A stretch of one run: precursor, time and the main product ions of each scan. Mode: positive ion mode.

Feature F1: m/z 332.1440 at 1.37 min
idx  m/z (Th)  INTENSITY
1  105.021  133
2  117.057  64
3  130.969  109
4  141.048  150
5  145.095  141
6  149.049  1000
7  150.053  95
8  151.102  47
9  152.889  69
10  153.041  58
11  153.201  69
12  153.972  133
13  170.983  106
14  184.875  89
15  189.149  86
16  231.082  89
17  245.207  49
18  258.955  73
19  267.875  66
20  295.182  42

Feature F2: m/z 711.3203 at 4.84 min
idx  m/z (Th)  INTENSITY
1  160.889  110
2  181.081  104
3  181.992  100
4  213.160  95
5  243.104  164
6  254.835  106
7  269.077  135
8  271.113  102
9  297.046  114
10  300.120  135
11  306.807  137
12  359.132  104
13  361.143  108
14  362.906  93
15  382.114  137
16  396.877  112
17  421.128  98
18  499.197  91
19  502.930  95
20  549.271  210
21  559.959  112
22  579.110  125
23  596.867  110
24  650.505  122
25  653.281  98
26  656.838  145
27  709.746  116
28  711.321  1000

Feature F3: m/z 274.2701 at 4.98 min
idx  m/z (Th)  INTENSITY
1  88.063  395
2  89.065  76
3  98.965  95
4  102.077  218
5  106.074  204
6  113.084  60
7  148.005  121
8  187.101  65
9  189.187  86
10  191.082  90
11  196.230  95
12  202.003  60
13  203.016  81
14  212.224  106
15  228.223  96
16  230.128  83
17  230.242  98
18  231.245  58
19  256.260  324
20  257.260  248
21  258.274  71
22  274.271  1000

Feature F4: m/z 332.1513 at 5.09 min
idx  m/z (Th)  INTENSITY
1  105.024  105
2  106.028  74
3  109.068  80
4  111.030  71
5  111.072  108
6  120.044  88
7  131.073  89
8  136.110  66
9  137.085  80
10  149.051  1000
11  150.055  285
12  156.076  76
13  157.094  67
14  160.987  93
15  164.936  78
16  165.066  75
17  167.136  72
18  189.819  102
19  204.073  71
20  205.068  70
21  217.076  67
22  221.850  88
23  243.005  66
24  290.779  99
25  297.183  76
26  311.186  71
27  317.208  78
28  329.194  85

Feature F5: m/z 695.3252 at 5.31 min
idx  m/z (Th)  INTENSITY
1  151.006  119
2  170.097  156
3  173.074  102
4  185.032  110
5  211.043  164
6  217.153  137
7  272.076  114
8  293.116  112
9  299.198  104
10  312.752  106
11  326.757  106
12  335.875  100
13  337.099  166
14  353.190  102
15  373.230  121
16  404.206  137
17  413.268  110
18  453.300  102
19  470.745  123
20  495.172  106
21  519.941  104
22  531.114  104
23  533.275  318
24  534.281  106
25  576.549  123
26  593.841  106
27  680.794  121
28  695.326  1000

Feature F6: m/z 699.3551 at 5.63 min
idx  m/z (Th)  INTENSITY
1  100.936  111
2  127.029  128
3  161.118  141
4  196.860  111
5  203.089  137
6  218.867  130
7  243.210  118
8  253.137  125
9  285.216  139
10  317.137  114
11  384.696  130
12  390.067  121
13  395.141  141
14  397.238  123
15  407.164  116
16  412.844  172
17  417.051  114
18  422.194  135
19  438.208  125
20  449.263  130
21  490.191  118
22  500.330  114
23  501.082  139
24  537.327  116
25  544.201  116
26  618.072  118
27  697.335  125
28  699.359  1000

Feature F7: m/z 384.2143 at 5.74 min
idx  m/z (Th)  INTENSITY
1  84.064  100
2  105.058  123
3  128.061  121
4  130.059  143
5  133.093  116
6  135.107  98
7  139.025  107
8  158.055  296
9  158.097  93
10  165.102  109
11  188.059  102
12  189.071  235
13  190.077  121
14  217.067  1000
15  218.072  200
16  224.100  114
17  232.092  103
18  236.899  98
19  245.914  98
20  249.056  162
21  253.140  123
22  266.108  102
23  268.119  132
24  284.124  193
25  306.762  103
26  326.211  144
27  352.185  111
28  384.215  328

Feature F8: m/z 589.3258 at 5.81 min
idx  m/z (Th)  INTENSITY
1  107.032  146
2  119.071  116
3  125.042  155
4  135.110  139
5  136.068  161
6  151.002  134
7  163.103  173
8  164.062  1000
9  165.066  125
10  188.955  161
11  189.157  134
12  190.124  139
13  197.130  120
14  200.131  118
15  208.063  116
16  209.022  125
17  211.090  130
18  237.026  123
19  257.017  173
20  280.262  127
21  293.875  132
22  325.995  146
23  341.148  334
24  343.127  125
25  363.182  130
26  398.883  155
27  454.896  123
28  501.104  143

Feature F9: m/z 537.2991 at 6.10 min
idx  m/z (Th)  INTENSITY
1  104.092  266
2  105.095  114
3  111.032  142
4  126.959  124
5  131.076  127
6  132.093  148
7  150.997  122
8  185.003  142
9  204.065  142
10  225.114  133
11  240.058  140
12  242.277  124
13  270.884  127
14  295.090  114
15  305.799  103
16  316.837  138
17  350.673  127
18  356.989  127
19  363.217  116
20  365.163  116
21  381.199  111
22  386.746  129
23  419.116  122
24  425.899  111
25  463.249  114
26  482.781  133
27  516.267  131
28  537.303  1000

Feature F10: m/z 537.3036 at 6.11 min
idx  m/z (Th)  INTENSITY
1  85.066  154
2  86.081  100
3  104.094  332
4  105.097  111
5  127.080  108
6  132.091  198
7  145.088  130
8  156.022  96
9  156.076  87
10  173.119  91
11  184.066  100
12  219.129  87
13  226.916  95
14  229.056  100
15  240.095  98
16  241.190  85
17  247.123  95
18  287.025  108
19  333.203  109
20  338.994  130
21  342.988  113
22  381.199  100
23  381.226  113
24  428.097  89
25  487.115  124
26  500.317  104
27  532.890  111
28  537.302  1000

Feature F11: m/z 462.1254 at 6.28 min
idx  m/z (Th)  INTENSITY
1  91.041  84
2  95.072  73
3  128.037  80
4  188.062  169
5  189.069  115
6  216.060  175
7  217.061  77
8  235.966  178
9  237.960  85
10  240.091  92
11  241.102  77
12  265.991  82
13  268.086  101
14  282.102  254
15  294.979  1000
16  295.984  282
17  296.978  686
18  297.985  213
19  308.157  78
20  322.171  141
21  326.966  82
22  328.971  85
23  362.035  120
24  364.030  136
25  430.095  106
26  432.103  160
27  435.117  85
28  462.125  340

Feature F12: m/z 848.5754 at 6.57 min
idx  m/z (Th)  INTENSITY
1  104.094  101
2  445.266  228
3  446.271  141
4  504.341  1000
5  505.344  235
6  506.348  64

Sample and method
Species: Porites
MS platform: maXis
Study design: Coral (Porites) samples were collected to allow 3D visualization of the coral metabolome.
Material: coral tissue
Data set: 3D Coral Metabolomics
Keywords: coral
Repository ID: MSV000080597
